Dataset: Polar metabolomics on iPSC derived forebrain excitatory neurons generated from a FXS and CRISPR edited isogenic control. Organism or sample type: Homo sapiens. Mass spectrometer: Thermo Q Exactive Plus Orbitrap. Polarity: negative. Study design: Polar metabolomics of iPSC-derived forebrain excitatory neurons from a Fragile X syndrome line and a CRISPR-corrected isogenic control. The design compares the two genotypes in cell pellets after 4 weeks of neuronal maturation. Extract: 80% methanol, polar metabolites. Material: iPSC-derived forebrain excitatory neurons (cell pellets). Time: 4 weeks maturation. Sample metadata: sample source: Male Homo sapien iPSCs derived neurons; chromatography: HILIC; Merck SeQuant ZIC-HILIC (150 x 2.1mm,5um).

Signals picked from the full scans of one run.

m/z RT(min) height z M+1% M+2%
134.894 7.94 4.9e5 - - -
246.922 7.94 4.2e5 - - -
132.867 7.94 3.1e5 - - -
377.086 7.94 3.0e5 1 15 31
248.919 7.94 2.9e5 - - -
142.050 7.96 7.8e5 - - -
237.124 7.96 7.5e5 - - -
176.009 7.98 7.1e5 - - -
131.035 7.98 6.8e5 1 7 -
118.040 7.98 4.1e5 - - -
197.807 7.98 3.6e5 - - -
89.023 8.03 7.2e5 - - -
118.050 8.06 2.6e7 1 4 -
74.023 8.06 2.4e6 1 2 -
195.050 8.06 1.9e6 1 6 -
72.008 8.06 4.3e5 - - -
88.039 8.10 1.8e6 - - -
259.091 8.10 1.1e6 1 10 2
298.114 8.13 2.1e6 - - -
165.040 8.13 4.9e5 1 8 -
171.006 8.17 5.3e5 - - -
271.103 8.17 4.5e5 1 8 -
130.050 8.20 1.7e6 1 5 -
93.033 8.20 4.8e5 - - -
130.061 8.20 4.2e5 - - -
367.105 8.23 6.0e5 - - -
88.039 8.25 4.0e6 1 4 -
179.055 8.25 3.0e5 - - -
154.061 8.29 1.9e6 - - -
112.050 8.29 4.7e5 - - -
230.039 8.34 4.0e5 1 6 -
325.125 8.35 6.7e5 1 14 3
165.018 8.39 1.2e6 1 9 -
121.028 8.39 7.6e5 1 8 -
145.061 8.41 2.9e7 1 6 -
127.050 8.41 2.7e6 1 6 -
154.061 8.41 2.3e6 1 7 -
313.113 8.41 1.8e6 1 9 2
662.103 8.41 6.4e5 - - -
292.059 8.41 4.2e5 1 7 1
131.045 8.41 3.5e5 - - -
540.054 8.42 8.0e5 1 17 4
124.006 8.44 3.3e6 1 2 4
167.043 8.44 4.8e5 - - -
193.035 8.46 2.5e6 1 7 2
154.061 8.49 2.2e6 - - -
121.040 8.49 3.7e5 1 9 -
466.124 8.49 6.1e5 1 16 3
487.179 8.52 2.8e6 1 20 4
109.039 8.53 1.1e6 - - -
121.051 8.53 4.3e5 1 7 -
131.045 8.56 1.1e6 1 5 -
136.051 8.56 3.4e5 - - -
89.023 8.58 5.5e5 - - -
99.044 8.58 4.5e5 - - -
473.163 8.59 5.0e5 1 19 5
161.045 8.61 4.6e6 1 7 1
188.056 8.61 3.4e6 1 8 -
341.109 8.61 1.4e6 1 14 3
94.979 8.63 2.0e6 - - -
130.086 8.63 1.4e6 - - -
404.105 8.63 5.4e5 1 16 -
377.086 8.63 4.3e5 1 16 33
76.969 8.70 5.2e5 - - -
306.077 8.73 9.4e5 1 12 4
102.055 8.75 1.4e6 - - -
88.039 8.75 9.7e5 - - -
168.027 8.78 3.1e5 - - -
315.081 8.80 3.3e5 1 9 -
156.029 8.82 1.7e6 - - -
174.031 8.82 7.7e5 - - -
121.051 8.82 4.7e5 - - -
343.076 8.83 4.3e5 - - -
130.050 8.85 1.2e7 - - -
146.045 8.87 1.3e7 1 6 9
106.040 8.87 9.0e6 1 5 -
107.035 8.87 4.3e6 - - -
109.039 8.87 2.5e6 - - -
145.051 8.87 2.2e6 - - -
83.024 8.87 1.8e6 - - -
131.035 8.87 1.3e6 - - -
91.029 8.87 1.2e6 - - -
92.024 8.87 1.0e6 - - -
136.050 8.87 9.6e5 - - -
214.048 8.87 9.2e5 - - -
132.029 8.87 9.1e5 - - -
157.051 8.87 8.8e5 - - -
134.035 8.87 8.6e5 - - -
163.062 8.87 8.5e5 - - -
371.071 8.87 8.3e5 1 13 2
118.040 8.87 8.2e5 - - -
120.055 8.87 8.0e5 - - -
159.067 8.87 7.8e5 - - -
133.051 8.87 7.6e5 - - -
90.008 8.87 7.6e5 - - -
175.037 8.87 6.8e5 - - -
82.040 8.87 6.5e5 - - -
107.024 8.87 6.4e5 - - -
82.028 8.87 6.4e5 - - -
81.044 8.87 6.2e5 - - -
